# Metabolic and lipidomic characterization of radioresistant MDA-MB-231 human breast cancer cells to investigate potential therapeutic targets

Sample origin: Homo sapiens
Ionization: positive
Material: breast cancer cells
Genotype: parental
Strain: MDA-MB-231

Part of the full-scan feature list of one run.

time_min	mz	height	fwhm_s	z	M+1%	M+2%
0.99	836.3	1.5e4	2	-	-	-
1.00	563.3	3.1e4	5	-	-	-
1.00	805.0	2.9e4	8	1	53	-
1.00	585.2	2.3e4	3	1	46	-
1.00	816.3	2.1e4	1	-	-	-
1.00	593.9	2.0e4	2	-	-	-
1.00	797.8	1.9e4	2	1	64	-
1.00	577.4	1.7e4	8	-	-	-
1.00	686.1	1.7e4	3	-	-	-
1.00	1035.2	1.7e4	3	-	-	-
1.00	581.0	1.6e4	4	1	50	-
1.00	617.2	1.6e4	1	-	-	-
1.00	1069.5	1.6e4	4	-	-	-
1.00	748.6	1.6e4	1	-	-	-
1.00	579.8	1.5e4	5	-	-	-
1.00	782.6	2.7e4	2	1	39	-
1.00	612.1	2.4e4	6	1	53	-
1.00	810.7	2.3e4	2	1	82	-
1.00	625.2	2.2e4	7	-	-	-
1.00	746.8	2.0e4	1	1	67	-
1.00	591.1	2.0e4	6	-	-	-
1.00	791.0	1.9e4	14	-	-	-
1.00	577.3	1.7e4	1	-	-	-
1.00	599.3	1.6e4	1	-	-	-
1.00	793.0	1.5e4	2	-	-	-
1.00	1014.4	2.3e4	4	1	59	-
1.00	625.3	2.2e4	4	-	-	-
1.00	613.3	1.9e4	1	-	-	-
1.00	628.0	1.5e4	4	1	59	-
1.00	532.3	2.6e4	1	-	-	-
1.00	833.0	1.8e4	2	-	-	-
1.00	792.7	1.8e4	2	1	75	-
1.00	1008.9	1.8e4	1	-	-	-
1.00	896.6	1.7e4	8	1	61	-
1.00	825.6	1.7e4	1	-	-	-
1.00	705.6	1.6e4	1	-	-	-
1.00	480.6	1.6e4	9	-	-	-
1.00	671.1	1.5e4	1	-	-	-
1.00	610.3	2.8e4	2	-	-	-
1.00	820.5	2.7e4	2	1	56	-
1.00	595.7	2.3e4	5	-	-	-
1.00	615.2	1.9e4	5	-	-	-
1.00	821.3	1.8e4	5	-	-	-
1.00	796.8	1.7e4	3	-	-	-
1.00	677.1	1.6e4	5	-	-	-
1.01	763.5	2.0e4	3	-	-	-
1.01	798.4	1.8e4	1	-	-	-
1.01	614.5	1.5e4	3	-	-	-
1.02	755.5	1.6e4	3	-	-	-
1.08	787.8	1.9e4	3	1	60	25
1.08	801.9	1.5e4	3	-	-	-
1.08	1012.7	1.9e4	2	-	-	-
1.22	816.3	2.2e4	4	-	-	-
1.22	808.4	2.2e4	2	1	49	-
1.22	1015.2	1.9e4	1	-	-	-
1.22	810.4	1.8e4	1	1	80	-
1.22	832.3	1.7e4	3	-	-	-
1.22	773.2	1.7e4	2	-	-	-
1.22	806.6	1.6e4	1	-	-	-
1.22	1014.9	1.6e4	1	1	62	-
1.22	744.4	1.6e4	8	1	53	-
1.22	606.6	1.6e4	9	-	-	-
1.22	735.3	1.6e4	2	-	-	-
1.22	679.8	1.5e4	8	-	-	-
1.22	614.6	1.5e4	2	-	-	-
1.22	1008.8	2.4e4	4	-	-	-
1.22	746.2	2.3e4	1	-	-	-
1.22	734.2	2.1e4	0	-	-	-
1.22	783.4	1.9e4	2	-	-	-
1.22	704.3	1.8e4	6	1	60	-
1.22	812.3	1.7e4	4	-	-	-
1.22	821.6	1.6e4	3	-	-	-
1.22	896.3	1.6e4	1	-	-	-
1.22	1042.0	1.6e4	4	1	78	-
1.22	830.7	1.6e4	2	-	-	-
1.22	775.9	1.5e4	1	-	-	-
1.22	806.1	1.5e4	3	-	-	-
1.22	733.7	2.4e4	1	-	-	-
1.22	577.7	2.1e4	1	-	-	-
1.22	806.4	1.9e4	2	-	-	-
1.22	1037.4	1.9e4	2	-	-	-
1.22	531.8	1.8e4	3	-	-	-
1.22	1040.6	1.8e4	3	1	71	-
1.22	768.1	1.8e4	1	-	-	-
1.22	1032.9	1.7e4	1	-	-	-
1.22	797.8	1.7e4	2	-	-	-
1.22	822.4	1.6e4	6	-	-	-
1.22	623.2	1.6e4	3	-	-	-
1.22	580.0	1.6e4	3	-	-	-
1.22	642.8	1.5e4	4	-	-	-
1.22	896.9	1.5e4	2	-	-	-
1.22	592.3	2.4e4	1	-	-	-
1.22	823.1	2.2e4	3	1	75	-
1.22	678.3	1.8e4	2	-	-	-
1.22	636.5	1.7e4	2	-	-	-
1.22	1035.8	1.6e4	3	-	-	-
1.22	676.8	1.6e4	6	1	60	-
1.22	563.9	1.5e4	3	-	-	-
1.22	591.7	1.5e4	5	-	-	-
1.22	585.7	1.5e4	2	-	-	-
1.23	608.9	2.8e4	4	-	-	-
1.23	609.9	2.8e4	3	-	-	-
1.23	577.0	2.4e4	1	-	-	-
1.23	815.4	2.3e4	4	-	-	-
1.23	834.0	2.1e4	4	-	-	-
1.23	576.0	2.0e4	7	-	-	-
1.23	622.9	2.0e4	2	-	-	-
1.23	640.6	1.8e4	3	-	-	-
1.23	721.0	1.8e4	2	-	-	-
1.23	804.9	1.8e4	1	-	-	-
1.23	565.1	1.7e4	6	-	-	-
1.23	763.5	1.7e4	1	-	-	-
1.23	986.2	1.6e4	1	-	-	-
1.23	640.2	1.5e4	1	-	-	-
1.23	576.6	2.4e4	5	-	-	-
1.23	746.7	2.4e4	1	-	-	-
1.23	799.4	2.3e4	8	-	-	-
1.23	593.1	2.2e4	3	-	-	-
1.23	1034.1	1.9e4	5	-	-	-
1.23	747.4	1.8e4	4	-	-	-
1.23	1072.8	1.7e4	2	1	66	-
1.23	581.0	1.7e4	3	-	-	-
1.23	671.4	1.6e4	1	-	-	-
1.23	841.1	1.5e4	4	-	-	-
1.23	758.3	3.1e4	2	-	-	-
1.23	784.3	2.6e4	5	-	-	-
1.23	504.5	2.1e4	3	-	-	-
1.23	794.4	1.9e4	10	-	-	-
1.23	627.7	1.7e4	3	-	-	-
1.23	623.5	1.6e4	2	-	-	-
1.23	797.2	1.6e4	4	-	-	-
1.23	800.0	2.6e4	2	-	-	-
1.23	832.1	2.4e4	5	-	-	-
1.23	895.8	2.1e4	1	-	-	-
1.23	825.0	1.9e4	3	1	82	-
1.23	640.8	1.9e4	5	-	-	-
1.23	894.4	1.8e4	4	-	-	-
1.23	687.8	1.5e4	3	-	-	-
1.23	810.4	2.9e4	6	-	-	-
1.23	578.1	2.5e4	4	-	-	-
1.23	821.0	2.5e4	3	-	-	-
1.23	895.5	2.1e4	3	-	-	-
1.23	748.2	2.0e4	8	-	-	-
1.23	623.9	1.9e4	13	-	-	-
1.23	677.1	1.8e4	9	-	-	-
1.23	814.2	1.7e4	9	-	-	-
1.23	790.5	1.7e4	3	1	81	-
1.23	703.3	1.7e4	5	-	-	-
1.23	850.4	1.6e4	2	1	85	-
1.23	763.1	1.5e4	4	1	78	-
1.24	782.5	3.0e4	2	-	-	-
1.24	816.6	2.8e4	5	-	-	-
1.24	608.0	2.4e4	5	-	-	-
1.24	703.5	2.4e4	5	-	-	-
1.24	563.5	2.2e4	1	-	-	-
1.24	596.9	1.6e4	5	-	-	-
1.24	744.3	1.5e4	2	-	-	-
1.24	624.8	2.5e4	3	-	-	-
1.24	627.2	2.0e4	3	-	-	-
1.24	794.3	1.9e4	4	-	-	-
1.24	792.2	1.8e4	6	-	-	-
1.24	1035.5	1.8e4	2	-	-	-
1.24	824.7	1.7e4	4	-	-	-
1.24	1043.8	1.7e4	11	1	85	-
1.24	835.1	1.7e4	1	-	-	-
1.24	719.4	1.6e4	3	-	-	-
1.24	608.3	2.9e4	11	-	-	-
1.24	780.5	1.7e4	6	1	68	-
1.24	1072.3	1.7e4	5	-	-	-
1.24	1129.8	1.7e4	1	-	-	-
1.24	822.7	1.6e4	2	-	-	-
1.24	607.7	1.6e4	4	-	-	-
1.24	797.5	1.5e4	4	-	-	-
1.24	592.3	2.5e4	3	-	-	-
1.24	592.7	2.5e4	3	-	-	-
1.24	626.5	2.3e4	2	-	-	-
1.24	625.2	2.1e4	5	-	-	-
1.24	576.4	1.9e4	2	-	-	-
1.24	783.3	1.9e4	1	-	-	-
1.24	746.1	1.8e4	1	-	-	-
1.24	763.6	1.7e4	4	-	-	-
1.24	795.7	1.5e4	2	-	-	-
1.24	594.2	2.8e4	5	-	-	-
1.24	793.4	1.9e4	4	-	-	-
1.24	685.0	1.9e4	2	-	-	-
1.24	833.4	1.9e4	1	-	-	-
1.24	719.8	1.8e4	3	-	-	-
1.24	836.4	1.8e4	4	-	-	-
1.24	1038.4	1.7e4	2	-	-	-
1.24	825.6	1.6e4	1	1	72	-
1.24	730.6	1.6e4	1	-	-	-
1.24	754.4	1.5e4	2	-	-	-
1.25	832.8	2.4e4	8	-	-	-
1.25	823.8	2.3e4	1	-	-	-
1.25	772.6	2.2e4	2	1	57	-
1.25	808.5	1.9e4	3	-	-	-
1.25	616.7	1.8e4	5	-	-	-
1.25	721.6	1.6e4	3	-	-	-
1.25	1042.5	1.6e4	2	-	-	-
1.25	624.4	1.6e4	1	-	-	-
1.25	591.0	1.5e4	6	-	-	-
1.25	733.5	3.1e4	5	-	-	-
1.25	1009.3	2.8e4	1	-	-	-
1.25	759.9	2.7e4	2	-	-	-
1.25	626.3	2.1e4	4	-	-	-
1.25	985.1	2.1e4	5	1	80	-
1.25	774.6	2.1e4	5	-	-	-
1.25	784.1	2.0e4	2	-	-	-
1.25	798.7	1.9e4	4	-	-	-
1.25	783.8	1.8e4	1	-	-	-
1.25	1036.5	2.6e4	1	1	65	-
1.25	721.3	2.1e4	5	-	-	-
1.25	591.9	1.7e4	4	-	-	-
1.25	703.8	1.7e4	2	-	-	-
1.25	623.1	1.6e4	1	-	-	-
1.25	627.8	1.6e4	5	-	-	-
1.25	817.1	2.7e4	4	-	-	-
1.25	768.4	2.0e4	7	-	-	-
1.25	522.6	1.8e4	2	-	-	-
1.25	1035.6	1.6e4	1	-	-	-
1.25	537.3	1.6e4	1	-	-	-
1.26	805.0	2.8e4	5	-	-	-
1.26	718.4	2.8e4	4	-	-	-
1.26	508.7	2.4e4	3	-	-	-
1.26	783.4	2.4e4	12	-	-	-
1.26	790.8	1.7e4	5	1	76	-
1.26	734.0	1.9e4	5	-	-	-
1.26	746.1	1.8e4	1	-	-	-
1.26	632.8	1.7e4	6	-	-	-
1.26	828.3	1.6e4	4	-	-	-
1.26	1034.8	1.5e4	3	-	-	-
1.26	686.2	1.5e4	5	-	-	-
1.26	615.3	1.8e4	5	-	-	-
1.26	811.6	1.7e4	4	-	-	-
1.26	897.3	1.7e4	1	-	-	-
1.26	1025.8	1.5e4	4	-	-	-
1.26	601.1	1.5e4	1	-	-	-
1.26	612.0	2.1e4	3	-	-	-
1.26	790.4	2.1e4	1	-	-	-
1.26	809.5	2.0e4	3	-	-	-
1.26	640.8	1.9e4	8	1	63	-
1.26	614.8	1.7e4	7	-	-	-
1.26	1042.7	1.7e4	4	-	-	-
1.26	1028.4	1.5e4	2	-	-	-
1.26	1009.1	3.0e4	6	1	70	-
1.26	584.9	2.0e4	5	-	-	-
1.26	748.4	1.9e4	10	1	44	-
1.26	835.1	1.8e4	1	-	-	-
1.26	766.4	1.6e4	1	-	-	-
1.26	657.2	1.5e4	4	-	-	-
1.26	537.0	1.5e4	3	-	-	-
1.27	624.9	2.8e4	2	1	61	-
1.27	798.3	2.4e4	7	1	80	-
1.27	705.4	1.8e4	8	-	-	-
1.27	583.2	1.6e4	1	-	-	-
1.27	1008.4	1.5e4	3	-	-	-
1.27	820.1	3.1e4	1	1	78	-
1.27	626.8	2.6e4	10	-	-	-
1.27	1168.2	2.1e4	4	-	-	-
1.27	895.1	1.7e4	7	-	-	-
1.27	1058.7	1.6e4	3	-	-	-
1.27	1044.2	1.6e4	3	1	93	-
1.27	1015.0	1.5e4	2	-	-	-
1.27	598.1	1.5e4	2	-	-	-
1.27	782.5	2.9e4	10	-	-	-
1.27	609.9	2.5e4	3	-	-	-
1.27	706.5	2.3e4	9	-	-	-
1.27	747.4	2.1e4	10	-	-	-
1.27	1168.4	2.0e4	8	-	-	-
1.27	607.8	1.9e4	1	-	-	-
1.27	777.1	1.7e4	9	-	-	-
1.27	575.6	1.7e4	8	-	-	-
1.27	797.6	1.5e4	1	-	-	-
1.27	1027.3	1.5e4	3	-	-	-
1.27	785.2	2.9e4	7	-	-	-
1.27	584.9	2.5e4	7	-	-	-
1.27	613.0	2.3e4	6	-	-	-
1.27	624.5	2.2e4	1	-	-	-
1.27	815.7	2.1e4	9	-	-	-
1.27	576.5	2.1e4	8	-	-	-
1.27	808.4	2.1e4	2	-	-	-
1.27	805.7	1.7e4	1	-	-	-
1.27	824.5	1.7e4	9	-	-	-
1.27	633.0	1.5e4	3	-	-	-
1.27	833.1	2.1e4	5	-	-	-
1.27	759.7	1.9e4	1	-	-	-
1.27	706.8	1.7e4	5	-	-	-
1.28	734.6	3.0e4	6	-	-	-
1.28	799.2	2.1e4	4	-	-	-
1.28	774.4	1.9e4	5	-	-	-
1.28	522.8	1.5e4	6	-	-	-
1.28	580.7	1.5e4	3	-	-	-
1.28	592.8	3.1e4	8	-	-	-
1.28	799.7	2.6e4	7	-	-	-
1.28	814.5	1.9e4	11	-	-	-
1.28	831.7	1.7e4	2	-	-	-
1.28	639.4	1.6e4	4	-	-	-
1.28	657.3	1.6e4	3	-	-	-
1.28	592.3	2.6e4	15	-	-	-
1.28	532.1	2.5e4	4	-	-	-
1.28	626.4	2.4e4	3	-	-	-
1.28	504.6	1.9e4	6	-	-	-
1.28	562.7	1.8e4	4	-	-	-
1.28	808.0	1.7e4	1	-	-	-
1.28	614.4	1.7e4	3	-	-	-
1.28	614.1	1.6e4	4	-	-	-
1.28	628.8	1.5e4	10	-	-	-
1.28	563.1	2.8e4	5	-	-	-
1.28	985.3	2.6e4	7	-	-	-
1.28	1035.2	2.0e4	5	-	-	-
1.28	676.3	1.8e4	5	-	-	-
1.28	1042.0	1.5e4	2	-	-	-
1.28	703.7	1.5e4	2	-	-	-
1.28	730.4	1.5e4	10	-	-	-
1.28	1058.5	1.5e4	4	1	77	-
1.28	1014.4	2.9e4	10	-	-	-
1.28	625.1	2.8e4	2	-	-	-
1.28	532.1	2.6e4	6	-	-	-
1.28	797.2	1.9e4	4	-	-	-
1.28	617.2	1.8e4	2	-	-	-
1.28	1032.7	1.7e4	5	-	-	-
1.29	789.9	2.7e4	1	-	-	-
1.29	896.1	2.2e4	6	-	-	-
1.29	792.5	2.0e4	8	-	-	-
1.29	607.5	1.8e4	4	-	-	-
1.29	622.8	1.8e4	10	-	-	-
1.29	772.6	1.8e4	9	-	-	-
1.29	597.9	1.5e4	3	-	-	-
1.29	579.0	3.1e4	5	-	-	-
1.29	1041.5	1.8e4	7	-	-	-
1.29	796.0	1.7e4	12	-	-	-
1.29	706.2	1.6e4	2	-	-	-
1.29	986.6	1.6e4	3	1	76	-
1.29	843.1	1.5e4	3	-	-	-
1.29	590.7	1.5e4	3	-	-	-
1.29	774.7	2.4e4	7	1	57	-
1.29	1071.2	2.3e4	2	-	-	-
1.29	895.6	2.1e4	10	-	-	-
1.29	797.6	2.1e4	2	-	-	-
1.29	563.5	2.0e4	1	-	-	-
1.29	798.8	1.9e4	7	-	-	-
1.29	612.4	1.9e4	7	-	-	-
1.29	611.7	2.3e4	8	-	-	-
1.29	814.7	2.1e4	3	-	-	-
1.29	983.3	1.8e4	3	-	-	-
1.29	1015.4	1.6e4	5	-	-	-
1.29	1156.2	1.5e4	5	-	-	-
1.29	608.5	2.9e4	8	-	-	-
1.29	1035.2	2.1e4	4	-	-	-
1.29	1037.2	2.1e4	3	1	70	-
1.29	834.1	1.8e4	4	-	-	-
1.29	624.2	1.7e4	7	-	-	-
1.29	1055.3	1.6e4	1	-	-	-
1.29	685.0	1.5e4	6	-	-	-
1.29	754.5	1.5e4	2	-	-	-
1.30	810.6	2.7e4	8	1	62	-
1.30	895.3	2.6e4	6	-	-	-
1.30	776.2	2.3e4	2	-	-	-
1.30	746.3	2.1e4	3	-	-	-
1.30	960.2	2.1e4	1	-	-	-
1.30	707.6	1.9e4	1	-	-	-
1.30	1037.8	1.7e4	3	-	-	-
1.30	831.7	1.6e4	5	-	-	-
1.30	1015.0	1.5e4	3	1	76	-
1.30	640.3	1.5e4	4	-	-	-
1.30	750.3	1.5e4	3	-	-	-
1.30	703.0	1.5e4	1	-	-	-
1.30	704.4	2.7e4	2	-	-	-
1.30	986.2	2.0e4	6	-	-	-
1.30	783.1	2.0e4	1	-	-	-
1.30	643.9	1.8e4	2	-	-	-
1.30	537.0	1.7e4	8	-	-	-
1.30	622.7	1.6e4	5	-	-	-
1.30	808.6	2.9e4	6	-	-	-
1.30	820.7	2.8e4	6	1	77	-
1.30	834.5	2.2e4	15	-	-	-
1.30	1035.8	2.0e4	7	-	-	-
1.30	840.6	1.8e4	4	-	-	-
1.30	945.2	1.7e4	5	-	-	-
1.30	597.1	1.6e4	1	-	-	-
1.30	607.2	2.1e4	6	-	-	-
1.30	828.4	1.8e4	2	-	-	-
1.30	794.7	1.8e4	3	-	-	-
1.30	770.4	1.7e4	4	-	-	-
1.30	730.6	1.7e4	2	-	-	-
1.30	1054.2	1.6e4	3	-	-	-
1.30	1039.5	1.5e4	6	-	-	-
1.30	1087.7	1.5e4	3	-	-	-
1.30	762.4	3.0e4	9	-	-	-
1.30	762.1	2.9e4	3	-	-	-
1.30	815.0	2.7e4	6	-	-	-
1.30	795.4	2.2e4	5	-	-	-
1.30	799.3	1.8e4	2	-	-	-
1.30	522.5	1.7e4	4	-	-	-
1.30	796.8	1.7e4	1	-	-	-
1.30	721.6	1.5e4	1	1	66	-
1.31	823.9	2.6e4	2	-	-	-
1.31	1013.9	2.5e4	3	-	-	-
1.31	718.5	2.5e4	9	-	-	-
1.31	768.5	2.4e4	10	-	-	-
